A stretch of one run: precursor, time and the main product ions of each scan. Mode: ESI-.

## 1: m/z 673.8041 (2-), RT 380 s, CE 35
127.051 / 2
128.035 / 2
130.062 / 2
131.082 / 2
166.062 / 4
167.046 / 2
173.104 / 2
184.072 / 15
185.056 / 1
241.094 / 5
298.115 / 4
346.136 / 5
443.236 / 2
491.225 / 2
512.246 / 2
554.268 / 4
655.791 / 2
664.797 / 15
665.298 / 7
673.802 / 100
965.444 / 1
983.455 / 4

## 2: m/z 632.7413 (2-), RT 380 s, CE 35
127.051 / 9
149.600 / 9
149.609 / 22
149.618 / 35
149.628 / 23
149.638 / 14
166.062 / 35
178.298 / 9
184.072 / 70
202.082 / 13
272.014 / 8
580.174 / 12
584.713 / 7
596.716 / 9
605.226 / 8
605.724 / 86
606.225 / 21
614.232 / 14
614.728 / 100
615.228 / 30
623.733 / 23
632.738 / 20

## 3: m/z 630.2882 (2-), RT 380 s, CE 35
96.009 / 1
113.035 / 5
127.051 / 9
131.082 / 3
166.062 / 2
167.046 / 4
173.104 / 3
178.300 / 2
184.072 / 7
223.083 / 2
241.094 / 17
259.104 / 6
443.237 / 2
491.224 / 4
500.229 / 2
512.245 / 1
554.268 / 4
612.274 / 2
621.281 / 16
621.782 / 4
630.286 / 100
983.455 / 4

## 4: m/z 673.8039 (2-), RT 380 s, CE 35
127.051 / 10
128.035 / 14
131.082 / 10
166.062 / 27
167.046 / 12
173.104 / 12
178.296 / 24
184.072 / 88
185.056 / 9
185.076 / 14
241.094 / 22
298.115 / 19
346.136 / 24
443.236 / 9
491.726 / 14
554.268 / 15
555.271 / 10
656.294 / 14
665.299 / 100
665.800 / 38
675.306 / 48
984.459 / 19

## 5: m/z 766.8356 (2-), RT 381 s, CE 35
128.035 / 3
131.082 / 3
166.062 / 4
173.104 / 4
178.294 / 5
184.072 / 15
241.094 / 7
408.116 / 3
554.268 / 8
689.786 / 3
695.786 / 5
696.287 / 4
704.792 / 8
705.292 / 6
713.797 / 4
714.298 / 3
748.823 / 6
749.323 / 6
757.829 / 36
758.330 / 34
766.834 / 100
983.457 / 7

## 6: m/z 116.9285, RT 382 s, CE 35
59.013 / 2
71.050 / 4
73.029 / 8
99.925 / 100
116.928 / 57

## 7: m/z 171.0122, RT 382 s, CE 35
41.003 / 4
44.998 / 10
53.003 / 2
54.998 / 3
68.995 / 10
68.998 / 4
79.957 / 100
82.962 / 4
82.993 / 5
92.995 / 13
96.941 / 17
98.956 / 27
103.000 / 2
104.995 / 4
107.050 / 32
114.951 / 86
126.880 / 14
126.951 / 3
127.076 / 3
142.946 / 14
142.992 / 3
171.011 / 28

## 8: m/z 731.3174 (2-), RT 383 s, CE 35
128.035 / 3
131.082 / 3
166.062 / 4
167.046 / 3
173.104 / 3
184.072 / 13
241.094 / 7
443.237 / 3
554.268 / 6
690.288 / 3
695.787 / 4
696.287 / 3
704.793 / 6
705.293 / 6
713.305 / 5
713.801 / 9
714.299 / 4
722.311 / 29
722.812 / 28
731.315 / 100
983.457 / 6
984.458 / 3

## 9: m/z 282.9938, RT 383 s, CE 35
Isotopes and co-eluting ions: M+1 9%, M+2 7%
64.885 / 2
82.966 / 2
96.941 / 29
98.956 / 70
114.951 / 100
124.935 / 8
128.967 / 8
129.055 / 26
134.992 / 3
142.946 / 55
154.946 / 21
162.987 / 15
164.798 / 2
165.003 / 17
170.941 / 4
183.013 / 10
192.998 / 2
195.013 / 2
208.993 / 4
211.008 / 24
254.998 / 4
268.305 / 2

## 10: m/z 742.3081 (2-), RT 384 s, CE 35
184.072 / 11
241.094 / 5
396.115 / 3
418.098 / 4
435.124 / 4
519.229 / 4
554.268 / 5
576.250 / 13
577.252 / 3
700.778 / 4
701.279 / 3
709.785 / 3
715.784 / 5
716.284 / 4
724.296 / 5
724.793 / 7
725.289 / 3
733.301 / 27
733.802 / 24
742.306 / 100
1005.438 / 6
1006.440 / 3

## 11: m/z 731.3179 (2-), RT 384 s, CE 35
128.035 / 6
131.082 / 7
166.062 / 8
178.299 / 7
184.072 / 28
241.094 / 14
554.268 / 7
555.271 / 6
674.803 / 9
690.788 / 8
696.788 / 12
705.795 / 21
714.307 / 16
714.800 / 18
715.302 / 7
723.312 / 89
723.813 / 33
724.314 / 10
732.819 / 100
733.320 / 33
984.458 / 7
985.460 / 8

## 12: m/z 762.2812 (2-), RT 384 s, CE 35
113.035 / 3
166.061 / 3
178.299 / 5
184.072 / 10
241.093 / 5
320.000 / 4
469.058 / 10
487.068 / 9
554.267 / 5
726.257 / 10
726.757 / 7
735.264 / 18
735.764 / 17
743.771 / 6
744.268 / 43
744.769 / 39
752.776 / 12
753.273 / 100
753.774 / 95
762.281 / 7
983.457 / 4
1027.373 / 3

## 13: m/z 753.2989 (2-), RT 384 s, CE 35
166.062 / 2
178.298 / 8
184.072 / 8
241.093 / 3
396.115 / 3
413.142 / 3
418.097 / 4
435.124 / 7
462.207 / 3
483.145 / 3
519.228 / 3
576.250 / 9
577.252 / 3
726.768 / 2
735.269 / 4
735.779 / 5
743.296 / 7
743.794 / 6
744.291 / 26
744.790 / 21
753.296 / 100
1005.437 / 3

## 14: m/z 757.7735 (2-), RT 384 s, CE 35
131.082 / 3
149.607 / 3
149.617 / 6
149.627 / 5
149.636 / 3
167.046 / 2
184.072 / 5
241.093 / 4
554.268 / 5
726.767 / 3
727.267 / 3
733.759 / 2
734.262 / 3
735.776 / 8
736.277 / 5
739.761 / 6
740.263 / 7
742.765 / 3
743.261 / 2
748.765 / 45
749.267 / 52
757.771 / 100

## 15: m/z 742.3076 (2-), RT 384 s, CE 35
166.061 / 9
184.072 / 28
241.093 / 11
418.096 / 8
435.123 / 8
519.228 / 8
554.267 / 9
555.270 / 8
576.250 / 26
577.252 / 18
701.279 / 10
710.284 / 8
716.284 / 15
716.785 / 9
724.797 / 18
725.292 / 17
725.792 / 12
733.802 / 100
734.302 / 55
734.804 / 23
743.808 / 95
1006.440 / 16

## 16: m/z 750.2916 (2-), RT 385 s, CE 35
113.035 / 4
129.055 / 3
131.082 / 5
178.298 / 24
184.072 / 12
241.093 / 7
377.485 / 3
396.115 / 5
413.142 / 5
469.099 / 6
554.268 / 9
592.219 / 4
726.780 / 3
731.315 / 8
731.822 / 5
732.315 / 11
741.286 / 26
741.786 / 19
742.287 / 11
750.289 / 100
1021.403 / 5
1022.409 / 6

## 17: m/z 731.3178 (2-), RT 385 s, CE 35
166.062 / 3
167.695 / 3
178.294 / 33
178.304 / 4
184.072 / 7
217.683 / 3
241.094 / 4
312.954 / 3
313.831 / 3
356.246 / 3
550.374 / 3
697.290 / 5
706.293 / 6
706.795 / 4
715.303 / 8
723.814 / 29
724.314 / 11
732.819 / 100
732.894 / 4
733.321 / 27
733.818 / 4
1218.074 / 4

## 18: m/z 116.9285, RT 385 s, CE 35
59.013 / 1
71.050 / 4
73.029 / 7
99.925 / 100
100.926 / 1
116.928 / 56

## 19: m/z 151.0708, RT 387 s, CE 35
44.998 / 6
86.051 / 38
88.066 / 100
106.077 / 61
125.853 / 4
151.070 / 11

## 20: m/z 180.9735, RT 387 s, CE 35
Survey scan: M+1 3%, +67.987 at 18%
44.998 / 100
49.004 / 23
68.995 / 8
90.904 / 2
92.919 / 15
92.993 / 35
98.989 / 1
112.985 / 6
136.983 / 16
141.154 / 1
145.048 / 1

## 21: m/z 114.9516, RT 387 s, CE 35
41.998 / 13
44.998 / 23
47.002 / 30
55.056 / 7
62.981 / 8
66.999 / 14
68.995 / 55
97.931 / 69
114.951 / 100

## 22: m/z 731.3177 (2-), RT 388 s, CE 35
128.035 / 4
131.082 / 4
166.061 / 4
167.046 / 4
178.300 / 7
184.072 / 16
241.093 / 9
443.236 / 4
554.268 / 5
689.787 / 5
690.288 / 4
695.787 / 5
696.287 / 4
704.793 / 7
705.292 / 6
713.305 / 7
713.801 / 13
714.298 / 5
722.309 / 39
722.811 / 31
731.315 / 100
983.456 / 5

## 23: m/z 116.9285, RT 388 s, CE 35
71.050 / 3
73.029 / 5
99.925 / 100
116.928 / 58

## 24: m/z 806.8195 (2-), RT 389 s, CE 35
166.062 / 3
184.072 / 10
241.094 / 5
443.237 / 3
494.236 / 3
554.268 / 6
664.797 / 3
695.786 / 3
696.288 / 3
704.792 / 5
705.293 / 3
739.818 / 3
740.319 / 3
748.823 / 13
749.325 / 10
757.829 / 38
758.330 / 31
797.812 / 6
798.314 / 7
806.817 / 100
983.457 / 7
984.459 / 3

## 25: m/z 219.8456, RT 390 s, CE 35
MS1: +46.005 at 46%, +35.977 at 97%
59.014 / 74
71.006 / 39
91.022 / 43
98.000 / 39
129.867 / 100
183.059 / 46
188.223 / 40
219.845 / 62

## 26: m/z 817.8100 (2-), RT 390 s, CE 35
178.292 / 3
184.072 / 7
241.093 / 3
418.097 / 5
494.235 / 2
519.229 / 3
534.228 / 3
554.182 / 2
554.268 / 3
576.250 / 10
577.251 / 2
706.776 / 3
715.781 / 4
759.814 / 10
760.315 / 8
768.819 / 45
769.320 / 36
808.802 / 10
809.304 / 7
817.808 / 100
1005.438 / 6
1006.438 / 3

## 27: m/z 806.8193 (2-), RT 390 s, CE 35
184.072 / 18
241.094 / 7
554.268 / 5
555.269 / 4
665.799 / 7
696.790 / 7
705.794 / 6
714.791 / 5
728.814 / 5
740.821 / 7
749.826 / 33
750.328 / 11
758.330 / 5
758.831 / 100
759.332 / 33
759.834 / 12
798.815 / 20
799.316 / 10
808.321 / 97
808.822 / 29
984.460 / 5
985.462 / 7

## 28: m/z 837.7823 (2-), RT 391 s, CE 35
178.293 / 30
178.303 / 13
184.072 / 9
494.235 / 7
540.095 / 7
761.774 / 8
770.783 / 9
771.281 / 14
789.753 / 17
790.255 / 16
798.758 / 42
799.260 / 28
802.264 / 6
810.264 / 8
810.764 / 36
811.266 / 38
819.272 / 18
819.770 / 100
820.270 / 95
828.774 / 29
829.276 / 26
837.782 / 16

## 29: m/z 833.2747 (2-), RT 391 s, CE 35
149.588 / 3
149.597 / 5
149.606 / 10
149.615 / 15
149.625 / 16
149.635 / 10
149.643 / 3
149.653 / 3
178.295 / 4
184.072 / 3
695.407 / 3
755.219 / 4
775.777 / 4
784.283 / 8
784.788 / 13
811.280 / 3
811.779 / 4
815.770 / 3
824.268 / 7
824.769 / 14
833.273 / 100
1185.463 / 4

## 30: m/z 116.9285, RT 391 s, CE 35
71.050 / 4
73.029 / 7
99.925 / 100
116.928 / 53

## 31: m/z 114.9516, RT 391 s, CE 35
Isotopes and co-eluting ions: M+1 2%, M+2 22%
41.998 / 17
44.998 / 31
47.002 / 30
60.055 / 7
61.075 / 8
68.995 / 58
97.910 / 7
97.931 / 88
114.951 / 100

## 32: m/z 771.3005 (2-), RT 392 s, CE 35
96.969 / 3
166.062 / 3
178.300 / 3
184.072 / 11
241.094 / 6
408.116 / 2
443.236 / 3
494.236 / 2
512.246 / 3
554.268 / 5
704.795 / 6
713.305 / 13
713.804 / 12
714.293 / 2
722.310 / 50
722.812 / 44
762.293 / 8
762.793 / 9
771.298 / 100
965.447 / 3
983.456 / 6
984.460 / 3

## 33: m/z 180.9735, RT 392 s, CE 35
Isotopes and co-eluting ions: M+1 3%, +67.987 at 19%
41.946 / 1
44.998 / 100
49.004 / 23
66.908 / 2
66.999 / 2
68.995 / 8
90.904 / 4
92.919 / 16
92.993 / 38
94.884 / 1
112.985 / 5
136.983 / 17
175.941 / 2

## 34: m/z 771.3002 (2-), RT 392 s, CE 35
96.969 / 7
166.062 / 6
178.298 / 11
184.072 / 18
241.093 / 7
554.267 / 6
555.269 / 4
704.799 / 6
705.292 / 6
705.794 / 4
713.806 / 26
714.302 / 14
714.803 / 6
722.811 / 100
723.313 / 45
723.814 / 17
762.794 / 22
763.294 / 14
763.795 / 5
772.802 / 43
983.455 / 4
984.460 / 9

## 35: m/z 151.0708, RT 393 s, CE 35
44.998 / 5
63.933 / 3
65.022 / 4
86.051 / 38
86.896 / 4
88.066 / 100
94.081 / 3
102.087 / 3
106.077 / 73
107.050 / 5
151.070 / 10

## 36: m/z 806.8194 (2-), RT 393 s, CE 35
125.035 / 2
166.061 / 3
167.046 / 2
173.103 / 2
184.072 / 8
241.093 / 5
443.235 / 2
512.246 / 2
554.267 / 5
655.791 / 3
664.798 / 3
704.791 / 5
705.293 / 3
714.291 / 2
748.823 / 12
749.324 / 10
757.828 / 36
758.329 / 36
797.812 / 7
798.313 / 6
806.817 / 100
983.457 / 5

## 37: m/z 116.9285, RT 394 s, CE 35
59.013 / 2
71.050 / 2
73.029 / 6
99.925 / 100
116.928 / 54

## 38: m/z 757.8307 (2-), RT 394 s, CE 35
166.062 / 3
167.046 / 2
173.104 / 2
178.298 / 3
184.072 / 12
185.056 / 2
241.094 / 8
298.115 / 4
443.236 / 2
484.178 / 5
512.246 / 2
514.189 / 4
554.267 / 5
733.817 / 3
734.318 / 3
740.317 / 3
743.324 / 3
748.822 / 14
749.323 / 12
757.828 / 100
983.455 / 5
984.457 / 2

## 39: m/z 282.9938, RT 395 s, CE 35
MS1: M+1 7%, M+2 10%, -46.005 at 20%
68.995 / 2
96.940 / 22
98.956 / 38
114.951 / 100
123.099 / 2
124.935 / 2
129.055 / 26
142.946 / 37
151.959 / 2
152.996 / 2
153.003 / 2
154.946 / 12
162.987 / 6
165.003 / 9
180.998 / 4
183.013 / 14
184.026 / 2
192.997 / 3
208.992 / 9
211.008 / 25
236.988 / 4
254.997 / 2

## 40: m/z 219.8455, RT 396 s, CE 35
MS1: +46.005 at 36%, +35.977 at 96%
59.013 / 100
63.004 / 31
65.004 / 32
65.075 / 30
67.060 / 30
77.924 / 32
110.092 / 31
129.867 / 74
208.172 / 32
209.012 / 32
210.156 / 35
219.844 / 52

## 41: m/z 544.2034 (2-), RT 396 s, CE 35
96.008 / 4
124.040 / 4
127.050 / 7
128.035 / 12
137.071 / 6
164.071 / 7
166.061 / 5
167.045 / 9
184.072 / 10
185.056 / 7
265.129 / 29
283.140 / 41
288.134 / 4
332.124 / 18
397.182 / 19
461.166 / 4
526.191 / 4
535.196 / 35
535.696 / 11
544.201 / 100
576.193 / 7
673.209 / 5

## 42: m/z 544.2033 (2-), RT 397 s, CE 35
127.050 / 17
128.034 / 30
149.608 / 15
149.618 / 23
149.628 / 19
164.071 / 18
166.061 / 14
167.045 / 21
184.072 / 22
185.056 / 17
265.129 / 57
266.132 / 17
283.140 / 85
284.143 / 31
332.124 / 36
333.127 / 18
397.183 / 40
398.186 / 26
461.167 / 12
535.697 / 100
536.198 / 52
545.705 / 15

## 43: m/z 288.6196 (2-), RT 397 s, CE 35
79.957 / 6
80.965 / 2
96.960 / 44
106.980 / 3
112.985 / 3
124.007 / 2
128.996 / 2
146.961 / 1
149.596 / 2
149.605 / 4
149.614 / 7
149.624 / 8
149.634 / 6
149.643 / 3
149.651 / 2
149.661 / 2
158.846 / 3
158.950 / 3
174.955 / 2
178.299 / 2
288.619 / 100
480.278 / 6

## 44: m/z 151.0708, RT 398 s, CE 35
44.998 / 4
50.899 / 4
54.965 / 4
86.051 / 35
88.066 / 100
94.956 / 5
106.077 / 78
107.050 / 5
151.070 / 12

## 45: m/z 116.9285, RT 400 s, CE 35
49.008 / 1
59.013 / 1
71.050 / 3
73.029 / 7
99.925 / 100
116.928 / 60

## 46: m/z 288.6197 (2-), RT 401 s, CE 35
79.957 / 6
80.965 / 1
87.008 / 1
87.779 / 1
96.960 / 44
106.486 / 1
106.980 / 2
112.985 / 1
124.007 / 2
128.996 / 1
130.983 / 1
146.960 / 1
158.978 / 1
169.879 / 1
174.956 / 3
178.297 / 2
184.950 / 1
206.988 / 1
288.619 / 100
329.142 / 1
479.944 / 1
480.279 / 4

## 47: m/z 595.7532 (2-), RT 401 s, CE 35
116.071 / 2
124.040 / 1
127.051 / 3
128.035 / 4
143.046 / 2
166.061 / 6
167.045 / 3
178.290 / 2
178.301 / 4
184.072 / 18
185.056 / 4
241.093 / 2
287.135 / 1
298.114 / 3
346.135 / 5
398.167 / 9
514.719 / 1
577.739 / 2
586.746 / 17
587.247 / 5
595.751 / 100
827.355 / 4

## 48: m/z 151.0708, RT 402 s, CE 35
44.998 / 5
53.083 / 4
82.993 / 5
86.051 / 37
88.066 / 100
106.077 / 68
107.050 / 27
151.070 / 10

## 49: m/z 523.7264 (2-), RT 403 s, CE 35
84.022 / 3
96.008 / 5
116.071 / 5
127.051 / 4
154.163 / 2
166.061 / 36
171.641 / 2
178.291 / 8
178.301 / 12
184.072 / 42
185.075 / 3
202.082 / 12
287.136 / 3
341.144 / 2
398.167 / 12
409.173 / 2
413.175 / 6
505.714 / 3
514.719 / 27
515.220 / 11
523.724 / 100
827.356 / 6

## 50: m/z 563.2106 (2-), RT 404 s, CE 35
88.040 / 11
96.008 / 15
113.035 / 5
127.050 / 6
128.034 / 11
130.061 / 21
167.045 / 10
178.298 / 11
184.072 / 8
303.122 / 5
331.140 / 5
367.642 / 6
425.156 / 12
488.670 / 6
539.199 / 13
545.200 / 8
548.205 / 7
550.230 / 7
554.204 / 64
554.705 / 17
563.209 / 100
607.251 / 14

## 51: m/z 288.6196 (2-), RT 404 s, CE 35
79.957 / 6
80.965 / 1
96.960 / 39
106.980 / 3
124.007 / 2
128.996 / 1
146.961 / 1
164.997 / 1
169.879 / 1
170.878 / 1
174.955 / 2
178.295 / 2
192.884 / 1
210.894 / 1
218.801 / 1
252.895 / 1
288.619 / 100
396.082 / 1
405.203 / 1
480.278 / 5
481.283 / 1
528.845 / 1

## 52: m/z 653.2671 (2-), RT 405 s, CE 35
96.009 / 3
113.035 / 2
116.071 / 2
127.051 / 3
128.035 / 4
166.062 / 4
167.046 / 3
178.298 / 3
184.072 / 15
185.056 / 4
241.094 / 3
341.146 / 2
398.167 / 11
595.751 / 3
617.736 / 4
626.741 / 6
635.255 / 5
635.747 / 7
644.259 / 36
644.761 / 12
653.265 / 100
827.356 / 7

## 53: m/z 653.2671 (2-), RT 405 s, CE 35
127.051 / 7
128.035 / 11
166.061 / 11
167.045 / 8
178.299 / 12
184.072 / 36
185.056 / 10
241.093 / 8
398.167 / 25
399.169 / 10
596.250 / 8
618.236 / 8
627.243 / 17
627.743 / 8
635.755 / 15
636.249 / 20
644.760 / 100
645.262 / 39
645.762 / 8
654.768 / 16
827.356 / 7
828.358 / 14

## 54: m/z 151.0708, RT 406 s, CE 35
44.998 / 5
82.993 / 4
86.051 / 40
88.066 / 100
106.077 / 75
151.070 / 10

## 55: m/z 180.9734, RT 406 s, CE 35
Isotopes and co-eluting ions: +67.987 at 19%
44.998 / 100
46.988 / 2
49.003 / 26
65.021 / 1
66.999 / 2
68.995 / 9
90.904 / 2
92.919 / 16
92.993 / 39
93.034 / 2
94.994 / 2
104.995 / 1
112.985 / 5
136.983 / 15
167.932 / 1

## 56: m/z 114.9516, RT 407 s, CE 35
41.998 / 11
44.998 / 30
47.002 / 25
50.075 / 7
66.999 / 10
68.995 / 55
71.013 / 9
97.931 / 100
114.951 / 83

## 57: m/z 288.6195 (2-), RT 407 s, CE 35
79.957 / 5
80.965 / 2
96.960 / 39
106.980 / 2
124.007 / 2
128.996 / 1
130.983 / 1
146.960 / 1
158.978 / 1
164.996 / 1
169.878 / 1
169.914 / 1
174.955 / 2
178.299 / 1
185.002 / 1
215.884 / 1
225.016 / 1
230.987 / 1
288.619 / 100
426.232 / 1
480.278 / 4
481.280 / 1

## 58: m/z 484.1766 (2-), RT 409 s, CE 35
96.008 / 21
113.035 / 10
127.050 / 8
128.035 / 12
130.061 / 30
147.044 / 7
164.071 / 17
167.045 / 7
178.291 / 11
178.300 / 16
198.935 / 8
238.081 / 8
296.706 / 7
303.614 / 10
361.126 / 10
409.635 / 15
466.668 / 8
475.170 / 85
475.670 / 31
479.193 / 15
484.175 / 100
780.421 / 7

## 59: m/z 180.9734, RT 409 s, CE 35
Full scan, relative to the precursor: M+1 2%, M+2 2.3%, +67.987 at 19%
44.998 / 100
49.004 / 24
57.040 / 1
68.995 / 10
73.014 / 1
90.904 / 4
92.919 / 16
92.993 / 38
96.988 / 2
112.985 / 6
136.910 / 1
136.983 / 16
160.833 / 2

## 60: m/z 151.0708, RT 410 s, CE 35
44.998 / 5
66.935 / 3
66.998 / 5
82.993 / 4
86.051 / 39
88.066 / 100
106.077 / 73
107.050 / 5
148.991 / 3
151.070 / 8

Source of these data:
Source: Homo sapiens
Mass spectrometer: Thermo Orbitrap Fusion Lumos Tribrid
Study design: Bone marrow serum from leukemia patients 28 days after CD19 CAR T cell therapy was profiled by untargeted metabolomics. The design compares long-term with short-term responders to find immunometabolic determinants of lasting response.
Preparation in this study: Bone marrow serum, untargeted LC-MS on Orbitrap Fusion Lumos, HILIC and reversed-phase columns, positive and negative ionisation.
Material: bone marrow serum
Treatment: CD19 CAR T cell therapy
Clinical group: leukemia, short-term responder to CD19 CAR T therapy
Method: reversed-phase negative
Time: day 28 after CAR T infusion
Project: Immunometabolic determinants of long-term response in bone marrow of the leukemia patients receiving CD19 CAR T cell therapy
